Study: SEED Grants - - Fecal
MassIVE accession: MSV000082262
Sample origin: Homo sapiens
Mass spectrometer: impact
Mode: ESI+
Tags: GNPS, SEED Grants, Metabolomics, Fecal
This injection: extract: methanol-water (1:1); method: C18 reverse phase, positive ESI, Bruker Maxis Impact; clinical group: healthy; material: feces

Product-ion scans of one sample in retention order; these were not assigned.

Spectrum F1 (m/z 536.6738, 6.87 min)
1) m/z 89.064, intensità 60
2) m/z 121.071, intensità 40
3) m/z 133.093, intensità 81
4) m/z 144.084, intensità 42
5) m/z 177.121, intensità 51
6) m/z 247.217, intensità 37
7) m/z 407.223, intensità 58
8) m/z 451.251, intensità 63
9) m/z 495.281, intensità 41
10) m/z 534.363, intensità 185
11) m/z 534.667, intensità 604
12) m/z 534.866, intensità 118
13) m/z 535.002, intensità 473
14) m/z 536.673, intensità 1000

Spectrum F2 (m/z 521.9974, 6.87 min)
1) m/z 89.064, intensità 40
2) m/z 121.072, intensità 41
3) m/z 133.091, intensità 61
4) m/z 251.092, intensità 42
5) m/z 277.110, intensità 46
6) m/z 407.224, intensità 71
7) m/z 451.252, intensità 84
8) m/z 495.278, intensità 39
9) m/z 518.399, intensità 42
10) m/z 519.344, intensità 46
11) m/z 519.402, intensità 138
12) m/z 519.991, intensità 850
13) m/z 520.326, intensità 674
14) m/z 521.997, intensità 1000

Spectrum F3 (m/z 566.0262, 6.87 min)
1) m/z 89.064, intensità 45
2) m/z 121.070, intensità 27
3) m/z 133.092, intensità 83
4) m/z 144.085, intensità 32
5) m/z 177.121, intensità 40
6) m/z 247.218, intensità 42
7) m/z 407.224, intensità 57
8) m/z 451.253, intensità 58
9) m/z 495.279, intensità 34
10) m/z 562.427, intensità 59
11) m/z 563.429, intensità 92
12) m/z 564.020, intensità 392
13) m/z 564.354, intensità 343
14) m/z 566.026, intensità 1000

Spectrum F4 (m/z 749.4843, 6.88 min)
1) m/z 89.064, intensità 19
2) m/z 133.092, intensità 35
3) m/z 144.084, intensità 20
4) m/z 166.099, intensità 20
5) m/z 177.121, intensità 20
6) m/z 247.218, intensità 24
7) m/z 291.247, intensità 20
8) m/z 407.224, intensità 13
9) m/z 451.252, intensità 17
10) m/z 495.279, intensità 12
11) m/z 746.476, intensità 33
12) m/z 746.981, intensità 30
13) m/z 747.487, intensità 28
14) m/z 749.485, intensità 1000

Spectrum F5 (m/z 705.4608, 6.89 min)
1) m/z 89.064, intensità 17
2) m/z 133.094, intensità 30
3) m/z 144.085, intensità 16
4) m/z 166.100, intensità 13
5) m/z 177.123, intensità 18
6) m/z 247.219, intensità 22
7) m/z 291.248, intensità 17
8) m/z 337.224, intensità 15
9) m/z 365.156, intensità 14
10) m/z 451.254, intensità 15
11) m/z 702.450, intensità 39
12) m/z 702.956, intensità 35
13) m/z 703.456, intensità 21
14) m/z 705.461, intensità 1000

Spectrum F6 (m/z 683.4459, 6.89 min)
1) m/z 89.065, intensità 16
2) m/z 133.093, intensità 31
3) m/z 144.085, intensità 17
4) m/z 166.100, intensità 12
5) m/z 177.122, intensità 15
6) m/z 247.220, intensità 21
7) m/z 291.248, intensità 18
8) m/z 407.226, intensità 12
9) m/z 451.257, intensità 13
10) m/z 495.283, intensità 9
11) m/z 680.437, intensità 50
12) m/z 680.939, intensità 39
13) m/z 681.442, intensità 23
14) m/z 683.446, intensità 1000

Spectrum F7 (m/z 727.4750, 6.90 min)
1) m/z 89.065, intensità 18
2) m/z 133.093, intensità 32
3) m/z 144.085, intensità 19
4) m/z 166.100, intensità 18
5) m/z 177.122, intensità 20
6) m/z 247.219, intensità 23
7) m/z 291.248, intensità 19
8) m/z 407.225, intensità 13
9) m/z 451.255, intensità 16
10) m/z 495.283, intensità 12
11) m/z 724.466, intensità 36
12) m/z 724.970, intensità 32
13) m/z 725.473, intensità 18
14) m/z 727.475, intensità 1000

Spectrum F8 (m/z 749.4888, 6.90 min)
1) m/z 89.064, intensità 20
2) m/z 133.093, intensità 33
3) m/z 144.085, intensità 21
4) m/z 166.100, intensità 16
5) m/z 177.122, intensità 21
6) m/z 247.220, intensità 24
7) m/z 291.249, intensità 20
8) m/z 407.227, intensità 13
9) m/z 451.255, intensità 17
10) m/z 495.282, intensità 11
11) m/z 746.480, intensità 35
12) m/z 746.985, intensità 30
13) m/z 747.493, intensità 18
14) m/z 749.490, intensità 1000

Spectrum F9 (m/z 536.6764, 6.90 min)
1) m/z 89.065, intensità 70
2) m/z 121.071, intensità 54
3) m/z 133.093, intensità 95
4) m/z 144.087, intensità 47
5) m/z 177.122, intensità 49
6) m/z 247.220, intensità 44
7) m/z 407.225, intensità 45
8) m/z 451.257, intensità 88
9) m/z 533.378, intensità 40
10) m/z 534.369, intensità 240
11) m/z 534.671, intensità 569
12) m/z 534.868, intensità 120
13) m/z 535.006, intensità 510
14) m/z 536.678, intensità 1000

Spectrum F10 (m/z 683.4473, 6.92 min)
1) m/z 89.065, intensità 17
2) m/z 133.093, intensità 29
3) m/z 144.086, intensità 14
4) m/z 166.100, intensità 13
5) m/z 177.123, intensità 15
6) m/z 247.220, intensità 20
7) m/z 291.249, intensità 14
8) m/z 407.227, intensità 12
9) m/z 451.254, intensità 15
10) m/z 495.285, intensità 10
11) m/z 680.438, intensità 44
12) m/z 680.941, intensità 37
13) m/z 681.441, intensità 18
14) m/z 683.447, intensità 1000

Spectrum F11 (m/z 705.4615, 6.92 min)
1) m/z 89.065, intensità 15
2) m/z 133.093, intensità 26
3) m/z 144.086, intensità 15
4) m/z 166.099, intensità 13
5) m/z 177.123, intensità 18
6) m/z 247.220, intensità 22
7) m/z 291.248, intensità 15
8) m/z 365.157, intensità 8
9) m/z 407.227, intensità 12
10) m/z 451.255, intensità 16
11) m/z 702.454, intensità 36
12) m/z 702.954, intensità 29
13) m/z 703.459, intensità 16
14) m/z 705.462, intensità 1000

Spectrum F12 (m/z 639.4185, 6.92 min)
1) m/z 89.064, intensità 16
2) m/z 121.071, intensità 9
3) m/z 133.093, intensità 27
4) m/z 144.085, intensità 12
5) m/z 166.100, intensità 9
6) m/z 177.123, intensità 14
7) m/z 247.220, intensità 22
8) m/z 291.248, intensità 9
9) m/z 407.227, intensità 13
10) m/z 451.255, intensità 14
11) m/z 636.409, intensità 57
12) m/z 636.912, intensità 44
13) m/z 637.414, intensità 21
14) m/z 639.418, intensità 1000

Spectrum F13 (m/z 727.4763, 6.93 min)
1) m/z 89.065, intensità 18
2) m/z 133.093, intensità 36
3) m/z 144.085, intensità 18
4) m/z 166.100, intensità 19
5) m/z 177.122, intensità 20
6) m/z 247.220, intensità 25
7) m/z 291.249, intensità 15
8) m/z 407.227, intensità 16
9) m/z 451.255, intensità 17
10) m/z 495.284, intensità 13
11) m/z 724.466, intensità 37
12) m/z 724.969, intensità 30
13) m/z 725.478, intensità 15
14) m/z 727.476, intensità 1000

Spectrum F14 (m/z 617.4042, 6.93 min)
1) m/z 89.065, intensità 14
2) m/z 121.071, intensità 10
3) m/z 133.093, intensità 27
4) m/z 144.085, intensità 14
5) m/z 177.122, intensità 11
6) m/z 247.219, intensità 21
7) m/z 291.249, intensità 10
8) m/z 407.226, intensità 11
9) m/z 451.254, intensità 11
10) m/z 495.282, intensità 10
11) m/z 614.395, intensità 70
12) m/z 614.897, intensità 47
13) m/z 615.399, intensità 22
14) m/z 617.404, intensità 1000

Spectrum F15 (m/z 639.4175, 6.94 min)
1) m/z 89.064, intensità 15
2) m/z 133.093, intensità 24
3) m/z 144.085, intensità 14
4) m/z 166.100, intensità 10
5) m/z 177.122, intensità 15
6) m/z 247.220, intensità 19
7) m/z 291.248, intensità 11
8) m/z 407.227, intensità 12
9) m/z 451.254, intensità 13
10) m/z 495.283, intensità 9
11) m/z 636.409, intensità 57
12) m/z 636.910, intensità 36
13) m/z 637.410, intensità 18
14) m/z 639.417, intensità 1000

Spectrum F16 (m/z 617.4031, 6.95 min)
1) m/z 89.064, intensità 14
2) m/z 121.071, intensità 8
3) m/z 133.093, intensità 21
4) m/z 144.085, intensità 11
5) m/z 177.123, intensità 11
6) m/z 247.219, intensità 17
7) m/z 291.247, intensità 10
8) m/z 407.227, intensità 11
9) m/z 451.252, intensità 9
10) m/z 495.283, intensità 8
11) m/z 614.395, intensità 63
12) m/z 614.896, intensità 44
13) m/z 615.397, intensità 22
14) m/z 617.403, intensità 1000

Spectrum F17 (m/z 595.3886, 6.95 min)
1) m/z 89.064, intensità 12
2) m/z 121.071, intensità 12
3) m/z 133.093, intensità 23
4) m/z 144.086, intensità 13
5) m/z 166.099, intensità 10
6) m/z 177.122, intensità 12
7) m/z 247.220, intensità 15
8) m/z 291.248, intensità 9
9) m/z 407.225, intensità 11
10) m/z 451.253, intensità 11
11) m/z 592.380, intensità 67
12) m/z 592.882, intensità 49
13) m/z 593.381, intensità 26
14) m/z 595.389, intensità 1000

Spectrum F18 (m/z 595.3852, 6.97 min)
1) m/z 89.064, intensità 15
2) m/z 121.071, intensità 7
3) m/z 133.093, intensità 27
4) m/z 144.085, intensità 8
5) m/z 177.121, intensità 11
6) m/z 247.218, intensità 18
7) m/z 291.246, intensità 11
8) m/z 407.224, intensità 9
9) m/z 451.251, intensità 11
10) m/z 592.377, intensità 63
11) m/z 592.878, intensità 46
12) m/z 593.378, intensità 21
13) m/z 593.880, intensità 8
14) m/z 595.386, intensità 1000

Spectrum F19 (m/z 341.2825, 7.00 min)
1) m/z 105.038, intensità 187
2) m/z 106.041, intensità 19
3) m/z 133.106, intensità 8
4) m/z 163.084, intensità 162
5) m/z 164.087, intensità 13
6) m/z 251.091, intensità 9
7) m/z 339.229, intensità 30
8) m/z 341.282, intensità 1000

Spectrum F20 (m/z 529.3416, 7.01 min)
1) m/z 89.063, intensità 12
2) m/z 121.071, intensità 11
3) m/z 133.092, intensità 25
4) m/z 177.121, intensità 13
5) m/z 247.216, intensità 19
6) m/z 341.319, intensità 10
7) m/z 407.219, intensità 11
8) m/z 451.252, intensità 11
9) m/z 526.334, intensità 87
10) m/z 526.664, intensità 19
11) m/z 526.837, intensità 61
12) m/z 527.001, intensità 19
13) m/z 527.340, intensità 34
14) m/z 529.342, intensità 1000

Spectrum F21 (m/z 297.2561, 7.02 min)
1) m/z 79.058, intensità 147
2) m/z 81.074, intensità 362
3) m/z 83.090, intensità 109
4) m/z 93.074, intensità 227
5) m/z 95.090, intensità 500
6) m/z 109.106, intensità 347
7) m/z 121.106, intensità 172
8) m/z 135.123, intensità 218
9) m/z 153.133, intensità 162
10) m/z 155.150, intensità 132
11) m/z 169.131, intensità 598
12) m/z 169.167, intensità 300
13) m/z 183.146, intensità 1000
14) m/z 251.249, intensità 227

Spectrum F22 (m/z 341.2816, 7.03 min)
1) m/z 105.038, intensità 186
2) m/z 106.044, intensità 18
3) m/z 163.034, intensità 8
4) m/z 163.083, intensità 137
5) m/z 164.086, intensità 17
6) m/z 207.066, intensità 14
7) m/z 227.115, intensità 8
8) m/z 251.091, intensità 12
9) m/z 251.248, intensità 7
10) m/z 339.236, intensità 22
11) m/z 341.282, intensità 1000

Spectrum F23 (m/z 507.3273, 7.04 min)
1) m/z 89.064, intensità 41
2) m/z 133.092, intensità 39
3) m/z 233.082, intensità 26
4) m/z 251.090, intensità 28
5) m/z 353.216, intensità 30
6) m/z 375.216, intensità 24
7) m/z 407.219, intensità 27
8) m/z 433.215, intensità 32
9) m/z 483.311, intensità 27
10) m/z 504.321, intensità 107
11) m/z 504.380, intensità 24
12) m/z 504.821, intensità 97
13) m/z 505.330, intensità 90
14) m/z 507.328, intensità 1000

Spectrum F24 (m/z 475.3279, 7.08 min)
1) m/z 472.320, intensità 41
2) m/z 473.367, intensità 1000
3) m/z 475.328, intensità 321

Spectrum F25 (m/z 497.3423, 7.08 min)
1) m/z 89.063, intensità 24
2) m/z 133.092, intensità 20
3) m/z 144.082, intensità 9
4) m/z 155.017, intensità 22
5) m/z 177.121, intensità 16
6) m/z 241.227, intensità 12
7) m/z 251.093, intensità 11
8) m/z 277.110, intensità 9
9) m/z 433.214, intensità 15
10) m/z 494.333, intensità 86
11) m/z 494.836, intensità 71
12) m/z 495.336, intensità 40
13) m/z 495.834, intensità 10
14) m/z 497.342, intensità 1000

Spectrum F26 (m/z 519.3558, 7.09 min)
1) m/z 516.349, intensità 45
2) m/z 517.394, intensità 1000
3) m/z 519.357, intensità 692

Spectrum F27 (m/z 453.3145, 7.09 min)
1) m/z 89.063, intensità 34
2) m/z 133.091, intensità 15
3) m/z 177.120, intensità 16
4) m/z 207.065, intensità 24
5) m/z 233.083, intensità 19
6) m/z 251.092, intensità 20
7) m/z 277.109, intensità 19
8) m/z 353.219, intensità 18
9) m/z 371.227, intensità 39
10) m/z 450.305, intensità 181
11) m/z 450.808, intensità 179
12) m/z 451.309, intensità 59
13) m/z 451.807, intensità 18
14) m/z 453.314, intensità 1000

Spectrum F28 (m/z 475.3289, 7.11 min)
1) m/z 472.320, intensità 75
2) m/z 472.821, intensità 49
3) m/z 473.367, intensità 1000
4) m/z 475.329, intensità 556

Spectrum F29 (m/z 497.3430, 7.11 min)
1) m/z 89.063, intensità 17
2) m/z 133.092, intensità 17
3) m/z 155.019, intensità 9
4) m/z 177.120, intensità 15
5) m/z 241.228, intensità 10
6) m/z 251.092, intensità 8
7) m/z 277.110, intensità 9
8) m/z 415.198, intensità 7
9) m/z 433.214, intensità 8
10) m/z 494.334, intensità 88
11) m/z 494.835, intensità 70
12) m/z 495.335, intensità 36
13) m/z 495.840, intensità 8
14) m/z 497.343, intensità 1000

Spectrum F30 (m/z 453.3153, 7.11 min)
1) m/z 71.089, intensità 15
2) m/z 89.063, intensità 19
3) m/z 133.091, intensità 24
4) m/z 177.121, intensità 16
5) m/z 207.061, intensità 20
6) m/z 233.081, intensità 18
7) m/z 251.093, intensità 30
8) m/z 277.110, intensità 33
9) m/z 371.226, intensità 20
10) m/z 428.291, intensità 25
11) m/z 450.306, intensità 237
12) m/z 450.807, intensità 146
13) m/z 451.312, intensità 54
14) m/z 453.315, intensità 1000

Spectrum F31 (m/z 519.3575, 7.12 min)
1) m/z 516.348, intensità 76
2) m/z 516.850, intensità 51
3) m/z 517.395, intensità 546
4) m/z 519.357, intensità 1000

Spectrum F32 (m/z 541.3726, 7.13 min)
1) m/z 89.064, intensità 17
2) m/z 133.093, intensità 17
3) m/z 144.084, intensità 7
4) m/z 177.121, intensità 12
5) m/z 221.148, intensità 5
6) m/z 251.096, intensità 5
7) m/z 333.205, intensità 5
8) m/z 538.365, intensità 69
9) m/z 538.867, intensità 43
10) m/z 539.368, intensità 20
11) m/z 539.674, intensità 6
12) m/z 539.865, intensità 6
13) m/z 541.373, intensità 1000

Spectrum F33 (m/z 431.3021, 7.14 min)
1) m/z 428.293, intensità 196
2) m/z 428.795, intensità 181
3) m/z 429.340, intensità 1000
4) m/z 431.302, intensità 402

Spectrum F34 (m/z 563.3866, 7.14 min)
1) m/z 89.064, intensità 17
2) m/z 133.093, intensità 19
3) m/z 144.084, intensità 12
4) m/z 177.121, intensità 13
5) m/z 560.378, intensità 57
6) m/z 560.880, intensità 34
7) m/z 561.425, intensità 276
8) m/z 563.387, intensità 1000

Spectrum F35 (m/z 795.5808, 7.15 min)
1) m/z 793.566, intensità 34
2) m/z 795.582, intensità 1000

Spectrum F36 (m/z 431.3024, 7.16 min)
1) m/z 207.065, intensità 58
2) m/z 233.085, intensità 51
3) m/z 251.093, intensità 65
4) m/z 277.109, intensità 60
5) m/z 406.280, intensità 68
6) m/z 428.293, intensità 349
7) m/z 428.796, intensità 299
8) m/z 429.340, intensità 1000
9) m/z 431.302, intensità 608

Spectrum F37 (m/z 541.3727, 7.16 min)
1) m/z 89.064, intensità 14
2) m/z 133.093, intensità 19
3) m/z 144.084, intensità 7
4) m/z 166.099, intensità 7
5) m/z 177.121, intensità 14
6) m/z 221.151, intensità 5
7) m/z 333.207, intensità 6
8) m/z 538.365, intensità 73
9) m/z 538.866, intensità 47
10) m/z 539.366, intensità 19
11) m/z 539.868, intensità 7
12) m/z 541.373, intensità 1000

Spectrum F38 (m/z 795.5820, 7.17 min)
1) m/z 793.566, intensità 20
2) m/z 795.582, intensità 1000

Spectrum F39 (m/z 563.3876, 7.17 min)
1) m/z 89.064, intensità 13
2) m/z 133.093, intensità 15
3) m/z 177.121, intensità 15
4) m/z 560.378, intensità 72
5) m/z 560.880, intensità 46
6) m/z 561.424, intensità 258
7) m/z 563.387, intensità 1000

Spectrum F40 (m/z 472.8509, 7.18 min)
1) m/z 89.064, intensità 751
2) m/z 133.092, intensità 1000
3) m/z 144.087, intensità 293
4) m/z 166.098, intensità 273
5) m/z 177.120, intensità 613
6) m/z 207.065, intensità 478
7) m/z 221.149, intensità 261
8) m/z 233.081, intensità 355
9) m/z 251.095, intensità 526
10) m/z 277.110, intensità 441
11) m/z 333.204, intensità 306
12) m/z 375.214, intensità 281
13) m/z 450.307, intensità 652
14) m/z 471.351, intensità 296

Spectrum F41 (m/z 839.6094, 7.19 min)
1) m/z 837.590, intensità 8
2) m/z 839.609, intensità 1000

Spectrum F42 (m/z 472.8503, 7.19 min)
1) m/z 71.091, intensità 383
2) m/z 89.064, intensità 884
3) m/z 133.092, intensità 938
4) m/z 144.083, intensità 644
5) m/z 166.099, intensità 346
6) m/z 177.122, intensità 761
7) m/z 233.085, intensità 445
8) m/z 251.091, intensità 1000
9) m/z 277.109, intensità 622
10) m/z 321.139, intensità 386
11) m/z 375.215, intensità 342
12) m/z 450.305, intensità 953
13) m/z 450.809, intensità 512
14) m/z 471.315, intensità 459

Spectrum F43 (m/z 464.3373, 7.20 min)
1) m/z 89.064, intensità 663
2) m/z 133.093, intensità 1000
3) m/z 177.121, intensità 333
4) m/z 207.064, intensità 541
5) m/z 233.083, intensità 342
6) m/z 251.091, intensità 565
7) m/z 277.108, intensità 381
8) m/z 289.179, intensità 310
9) m/z 333.205, intensità 432
10) m/z 415.204, intensità 688
11) m/z 433.215, intensità 654
12) m/z 434.220, intensità 308
13) m/z 439.285, intensità 719
14) m/z 464.332, intensità 812

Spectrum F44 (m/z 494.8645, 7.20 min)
1) m/z 85.105, intensità 257
2) m/z 89.064, intensità 733
3) m/z 133.092, intensità 1000
4) m/z 144.083, intensità 478
5) m/z 177.121, intensità 584
6) m/z 207.065, intensità 198
7) m/z 233.080, intensità 198
8) m/z 251.091, intensità 493
9) m/z 277.111, intensità 386
10) m/z 289.179, intensità 215
11) m/z 321.139, intensità 197
12) m/z 333.202, intensità 278
13) m/z 375.218, intensità 229
14) m/z 492.323, intensità 439

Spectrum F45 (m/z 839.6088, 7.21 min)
1) m/z 837.592, intensità 7
2) m/z 839.609, intensità 1000

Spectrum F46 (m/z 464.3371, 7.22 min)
1) m/z 85.105, intensità 303
2) m/z 89.064, intensità 808
3) m/z 133.092, intensità 1000
4) m/z 207.065, intensità 405
5) m/z 233.083, intensità 357
6) m/z 251.092, intensità 649
7) m/z 277.107, intensità 408
8) m/z 333.204, intensità 319
9) m/z 415.201, intensità 541
10) m/z 433.214, intensità 557
11) m/z 434.220, intensità 214
12) m/z 439.284, intensità 710
13) m/z 439.784, intensità 239
14) m/z 461.311, intensità 241

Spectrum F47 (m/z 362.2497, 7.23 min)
1) m/z 161.072, intensità 57
2) m/z 163.037, intensità 56
3) m/z 181.047, intensità 45
4) m/z 183.086, intensità 46
5) m/z 205.103, intensità 40
6) m/z 207.064, intensità 159
7) m/z 225.076, intensità 44
8) m/z 233.080, intensità 136
9) m/z 251.093, intensità 198
10) m/z 277.109, intensità 188
11) m/z 321.136, intensità 50
12) m/z 340.236, intensità 110
13) m/z 340.738, intensità 41
14) m/z 362.250, intensità 1000

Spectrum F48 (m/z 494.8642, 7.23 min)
1) m/z 85.105, intensità 207
2) m/z 89.063, intensità 859
3) m/z 133.091, intensità 1000
4) m/z 144.085, intensità 399
5) m/z 177.122, intensità 772
6) m/z 207.064, intensità 215
7) m/z 251.090, intensità 428
8) m/z 277.109, intensità 302
9) m/z 289.174, intensità 340
10) m/z 333.204, intensità 212
11) m/z 375.214, intensità 224
12) m/z 472.320, intensità 473
13) m/z 492.320, intensità 283
14) m/z 493.327, intensità 237

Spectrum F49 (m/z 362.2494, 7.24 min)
1) m/z 161.073, intensità 80
2) m/z 163.037, intensità 60
3) m/z 181.047, intensità 55
4) m/z 183.088, intensità 67
5) m/z 189.053, intensità 60
6) m/z 205.101, intensità 44
7) m/z 207.065, intensità 147
8) m/z 233.082, intensità 99
9) m/z 251.092, intensità 221
10) m/z 277.111, intensità 184
11) m/z 321.137, intensità 73
12) m/z 340.235, intensità 131
13) m/z 340.738, intensità 54
14) m/z 362.250, intensità 1000

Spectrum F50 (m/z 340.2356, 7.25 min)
1) m/z 105.039, intensità 144
2) m/z 161.073, intensità 64
3) m/z 163.035, intensità 88
4) m/z 163.083, intensità 104
5) m/z 183.088, intensità 63
6) m/z 189.053, intensità 78
7) m/z 207.064, intensità 219
8) m/z 233.079, intensità 176
9) m/z 249.129, intensità 70
10) m/z 251.092, intensità 347
11) m/z 277.110, intensità 199
12) m/z 318.222, intensità 115
13) m/z 321.136, intensità 85
14) m/z 340.236, intensità 1000

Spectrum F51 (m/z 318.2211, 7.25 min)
1) m/z 105.039, intensità 104
2) m/z 149.067, intensità 151
3) m/z 150.070, intensità 97
4) m/z 161.074, intensità 100
5) m/z 163.036, intensità 125
6) m/z 181.047, intensità 109
7) m/z 183.087, intensità 133
8) m/z 207.065, intensità 358
9) m/z 225.076, intensità 105
10) m/z 233.083, intensità 209
11) m/z 251.093, intensità 401
12) m/z 277.109, intensità 378
13) m/z 296.205, intensità 113
14) m/z 318.222, intensità 1000

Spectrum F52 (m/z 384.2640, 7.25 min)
1) m/z 145.024, intensità 31
2) m/z 163.037, intensità 36
3) m/z 181.046, intensità 36
4) m/z 189.054, intensità 32
5) m/z 207.064, intensità 98
6) m/z 227.118, intensità 33
7) m/z 233.081, intensità 113
8) m/z 251.092, intensità 123
9) m/z 277.109, intensità 154
10) m/z 321.136, intensità 49
11) m/z 362.249, intensità 107
12) m/z 362.752, intensità 37
13) m/z 365.170, intensità 41
14) m/z 384.264, intensità 1000

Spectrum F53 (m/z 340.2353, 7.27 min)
1) m/z 105.038, intensità 123
2) m/z 161.074, intensità 79
3) m/z 163.037, intensità 69
4) m/z 163.083, intensità 112
5) m/z 181.047, intensità 80
6) m/z 183.088, intensità 76
7) m/z 207.064, intensità 180
8) m/z 227.115, intensità 69
9) m/z 233.081, intensità 177
10) m/z 251.092, intensità 292
11) m/z 277.110, intensità 239
12) m/z 318.221, intensità 92
13) m/z 321.137, intensità 92
14) m/z 340.236, intensità 1000

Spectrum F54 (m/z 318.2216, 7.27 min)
1) m/z 149.067, intensità 150
2) m/z 150.069, intensità 100
3) m/z 161.073, intensità 94
4) m/z 163.036, intensità 109
5) m/z 181.047, intensità 87
6) m/z 183.088, intensità 101
7) m/z 189.051, intensità 81
8) m/z 207.064, intensità 235
9) m/z 225.074, intensità 68
10) m/z 233.080, intensità 198
11) m/z 251.093, intensità 328
12) m/z 277.110, intensità 260
13) m/z 296.211, intensità 133
14) m/z 318.222, intensità 1000

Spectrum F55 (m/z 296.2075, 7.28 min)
1) m/z 145.024, intensità 107
2) m/z 148.062, intensità 64
3) m/z 161.073, intensità 266
4) m/z 163.036, intensità 205
5) m/z 181.049, intensità 230
6) m/z 183.088, intensità 181
7) m/z 189.054, intensità 137
8) m/z 205.102, intensità 151
9) m/z 207.064, intensità 431
10) m/z 233.082, intensità 278
11) m/z 251.094, intensità 526
12) m/z 274.193, intensità 86
13) m/z 277.110, intensità 312
14) m/z 296.208, intensità 1000

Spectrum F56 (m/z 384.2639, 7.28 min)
1) m/z 161.074, intensità 54
2) m/z 163.036, intensità 58
3) m/z 181.047, intensità 43
4) m/z 183.086, intensità 51
5) m/z 189.055, intensità 59
6) m/z 207.064, intensità 138
7) m/z 233.081, intensità 113
8) m/z 251.092, intensità 174
9) m/z 277.109, intensità 114
10) m/z 321.138, intensità 61
11) m/z 362.251, intensità 126
12) m/z 362.748, intensità 41
13) m/z 365.167, intensità 45
14) m/z 384.265, intensità 1000

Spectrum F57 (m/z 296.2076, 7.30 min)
1) m/z 119.008, intensità 98
2) m/z 139.057, intensità 132
3) m/z 145.025, intensità 147
4) m/z 161.073, intensità 279
5) m/z 163.036, intensità 280
6) m/z 181.047, intensità 257
7) m/z 183.087, intensità 247
8) m/z 189.053, intensità 158
9) m/z 205.101, intensità 185
10) m/z 207.065, intensità 671
11) m/z 233.081, intensità 324
12) m/z 251.093, intensità 573
13) m/z 277.110, intensità 404
14) m/z 296.208, intensità 1000

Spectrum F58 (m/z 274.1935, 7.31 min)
1) m/z 119.006, intensità 152
2) m/z 126.051, intensità 117
3) m/z 139.059, intensità 238
4) m/z 145.024, intensità 184
5) m/z 161.073, intensità 654
6) m/z 163.036, intensità 547
7) m/z 181.047, intensità 397
8) m/z 183.088, intensità 418
9) m/z 189.053, intensità 297
10) m/z 207.064, intensità 819
11) m/z 233.081, intensità 433
12) m/z 251.094, intensità 1000
13) m/z 252.182, intensità 141
14) m/z 274.193, intensità 812

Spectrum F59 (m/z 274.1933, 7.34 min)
1) m/z 126.051, intensità 253
2) m/z 139.060, intensità 154
3) m/z 145.026, intensità 204
4) m/z 148.064, intensità 241
5) m/z 161.072, intensità 528
6) m/z 163.037, intensità 535
7) m/z 181.048, intensità 459
8) m/z 183.086, intensità 434
9) m/z 189.055, intensità 364
10) m/z 207.063, intensità 945
11) m/z 225.073, intensità 194
12) m/z 233.083, intensità 543
13) m/z 251.093, intensità 1000
14) m/z 274.194, intensità 764

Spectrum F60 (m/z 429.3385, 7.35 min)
1) m/z 89.065, intensità 10
2) m/z 133.093, intensità 11
3) m/z 161.072, intensità 7
4) m/z 189.051, intensità 7
5) m/z 207.064, intensità 15
6) m/z 218.110, intensità 7
7) m/z 233.081, intensità 22
8) m/z 251.093, intensità 34
9) m/z 274.697, intensità 7
10) m/z 277.110, intensità 32
11) m/z 321.137, intensità 14
12) m/z 406.277, intensità 34
13) m/z 406.779, intensità 12
14) m/z 429.339, intensità 1000
